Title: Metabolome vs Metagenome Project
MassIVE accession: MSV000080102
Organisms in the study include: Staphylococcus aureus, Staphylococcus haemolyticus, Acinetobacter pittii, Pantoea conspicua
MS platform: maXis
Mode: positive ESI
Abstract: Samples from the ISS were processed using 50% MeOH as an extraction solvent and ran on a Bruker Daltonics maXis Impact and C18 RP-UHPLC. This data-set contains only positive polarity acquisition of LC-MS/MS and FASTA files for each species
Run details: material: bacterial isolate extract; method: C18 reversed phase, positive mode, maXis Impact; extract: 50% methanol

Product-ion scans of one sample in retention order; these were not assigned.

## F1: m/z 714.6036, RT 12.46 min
mz: [273.7356,351.2946,400.3254,409.3369,438.8681,467.3934,489.4136,612.4952,612.5369,700.1159,710.8541,711.0970,712.5688,714.6005]
h: [24,23,24,29,26,29,27,24,33,24,24,33,31,100]

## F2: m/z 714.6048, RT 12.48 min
mz: [117.1077,409.8316,438.3716,447.3734,468.0526,525.4431,525.9330,554.4664,641.5367,700.0892,710.8514,711.1053,711.5783,714.5992]
h: [15,15,12,17,14,12,15,13,14,14,18,18,20,100]

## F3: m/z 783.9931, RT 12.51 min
mz: [186.1532,410.3279,434.6643,438.3563,474.8935,496.9102,508.3550,518.7306,524.9297,525.4352,739.6030,739.8537,740.6055,783.9973]
h: [13,16,12,12,12,26,12,13,13,14,13,16,12,100]

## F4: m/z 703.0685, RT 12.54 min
mz: [90.9893,351.2681,409.3197,455.6817,467.3849,496.9020,516.9286,525.9244,584.0012,587.5409,699.5592,700.0560,700.3226,703.0764]
h: [24,37,35,31,24,25,24,31,23,23,60,100,38,55]

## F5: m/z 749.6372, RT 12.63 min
mz: [175.1581,342.2812,351.2860,409.3374,438.3630,467.3862,496.9183,525.4407,548.7904,583.4879,671.0973,730.6489,747.4388,747.8894]
h: [74,54,56,56,52,100,62,55,55,60,51,70,85,67]

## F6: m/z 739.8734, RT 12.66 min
mz: [313.2502,351.2832,371.3156,380.3155,467.3948,467.8897,496.4135,525.4438,554.4590,703.5881,736.3794,736.6265,736.8687,739.8746]
h: [31,41,40,41,29,30,33,45,29,52,39,53,36,100]

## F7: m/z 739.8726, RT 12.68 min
mz: [175.1596,371.3014,409.8467,438.3622,467.3957,467.8910,563.4630,598.5026,703.5978,704.3453,736.6312,736.8846,737.6359,739.8732]
h: [14,12,15,13,11,20,11,13,13,12,15,14,17,100]

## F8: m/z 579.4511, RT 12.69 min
mz: [175.0378,175.0605,180.1031,252.0970,264.2544,271.2027,277.1181,283.1174,327.2818,343.2800,345.2720,359.2454,373.2965,579.4522]
h: [9,9,9,8,8,8,8,7,10,8,8,8,9,100]

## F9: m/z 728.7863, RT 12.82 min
mz: [373.2582,389.2754,438.3178,447.3195,496.8592,526.3806,554.4133,583.4324,583.9277,667.4607,680.5220,713.3435,725.1182,728.7825]
h: [20,22,26,24,22,21,22,34,22,19,19,22,19,100]

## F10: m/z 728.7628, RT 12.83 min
mz: [175.1372,351.9087,389.2553,429.3016,438.3013,438.8077,467.3184,467.8235,525.8692,725.0189,725.4901,725.7632,726.0148,728.7596]
h: [21,17,24,25,24,26,19,19,17,21,24,18,19,100]

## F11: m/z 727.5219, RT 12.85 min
mz: [144.0786,371.2545,438.8119,467.3331,474.6738,512.6618,525.3687,584.4217,641.9872,670.4788,724.7859,725.0106,725.5049,726.0007]
h: [94,100,72,73,70,67,77,75,66,77,64,66,99,92]

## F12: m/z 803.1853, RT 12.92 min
mz: [138.0901,186.1181,213.0538,302.2082,409.7290,439.2877,496.7976,612.3799,612.9017,728.4515,765.2053,787.2421,800.9834,803.1738]
h: [15,16,16,17,16,15,23,16,18,22,16,16,16,100]

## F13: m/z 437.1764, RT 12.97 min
mz: [90.9824,140.0634,184.8792,231.0181,257.1147,278.8318,301.0843,321.1343,327.2110,368.3587,369.0954,371.2097,435.3084,437.1783]
h: [16,15,15,15,17,15,14,15,27,18,14,15,15,100]

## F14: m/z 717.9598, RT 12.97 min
mz: [228.7975,351.7067,379.2312,380.2321,395.9216,397.2478,409.2541,447.2728,525.3331,554.3482,714.7188,715.2083,715.6631,717.9508]
h: [24,25,30,30,23,24,24,51,39,28,35,24,24,100]

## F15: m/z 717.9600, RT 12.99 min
mz: [117.0874,223.1323,390.9240,438.2606,438.7722,525.3191,584.3883,603.3989,612.3964,679.4164,680.9345,714.4556,714.9470,717.9642]
h: [26,19,19,27,22,32,21,22,25,23,25,21,19,100]

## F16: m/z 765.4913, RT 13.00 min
mz: [409.2476,467.2953,467.8006,496.3147,496.8181,525.3256,525.8431,612.3881,620.3759,728.4659,728.9691,729.4546,762.2313,765.4901]
h: [16,21,12,12,14,14,12,22,17,12,21,12,19,100]

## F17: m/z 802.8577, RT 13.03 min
mz: [221.0068,319.1846,368.2704,397.2473,409.2484,467.2870,496.3235,496.8114,575.6989,765.4662,772.7325,773.2465,787.9869,802.8499]
h: [22,23,22,22,39,29,24,24,23,57,23,23,23,100]

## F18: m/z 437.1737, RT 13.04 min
mz: [107.0139,118.9748,142.9475,142.9641,148.9684,158.9551,162.9914,183.1038,213.0899,215.2485,261.0828,304.0978,327.2061,371.1431]
h: [57,51,49,42,41,68,76,53,42,41,47,49,100,47]

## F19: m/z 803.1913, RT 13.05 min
mz: [351.2052,438.2697,438.7715,499.9661,525.3237,525.8284,554.3531,583.8683,612.3784,717.4506,761.7495,776.4911,796.5084,803.1801]
h: [13,18,18,14,22,19,14,24,21,16,15,16,15,100]

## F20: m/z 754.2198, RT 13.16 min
mz: [186.1131,305.8576,313.1913,380.2267,409.2433,438.2592,444.1395,466.2736,496.8286,554.3366,554.8417,583.3814,750.9512,751.4571]
h: [100,47,82,69,60,78,48,59,50,67,52,48,59,68]

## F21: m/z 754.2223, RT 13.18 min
mz: [90.9703,115.0733,117.0866,291.8409,371.2224,380.2266,454.9597,525.3228,554.3320,583.3593,750.9603,751.2124,751.2672,754.2227]
h: [17,22,17,15,22,20,35,21,16,21,19,23,18,100]

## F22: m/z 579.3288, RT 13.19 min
mz: [158.9615,199.0629,203.1023,209.0665,214.0774,257.0013,268.0354,328.2044,330.0526,373.2057,441.3087,443.1313,443.2108,579.3210]
h: [11,12,12,13,14,11,13,13,12,15,11,15,11,100]

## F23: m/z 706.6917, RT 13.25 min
mz: [148.9749,351.7034,380.2271,438.7574,467.2887,474.2869,496.3070,641.3964,685.9291,702.9490,703.1859,703.6763,703.9294,706.6920]
h: [18,20,19,22,19,19,23,26,18,18,30,18,19,100]

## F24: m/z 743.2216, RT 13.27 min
mz: [133.0840,293.6858,371.2379,409.2529,427.1441,487.3053,496.2985,496.3295,496.8018,516.8203,554.3643,583.8801,639.3889,743.2181]
h: [17,17,20,35,19,21,25,23,23,19,19,25,23,100]

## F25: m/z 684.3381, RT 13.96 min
mz: [133.0639,273.1361,295.1288,380.1835,409.6963,467.2233,467.7233,505.2483,518.5850,525.2612,554.2784,563.2763,662.2451,684.3401]
h: [34,43,33,36,38,45,38,39,35,41,34,33,32,100]

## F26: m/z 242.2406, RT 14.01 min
mz: [100.0945,128.1197,130.1367,142.1329,143.1389,184.1720,185.1750,186.1879,187.1887,198.1862,240.1360,242.2403]
h: [26,8,16,88,4,34,6,58,4,6,5,100]
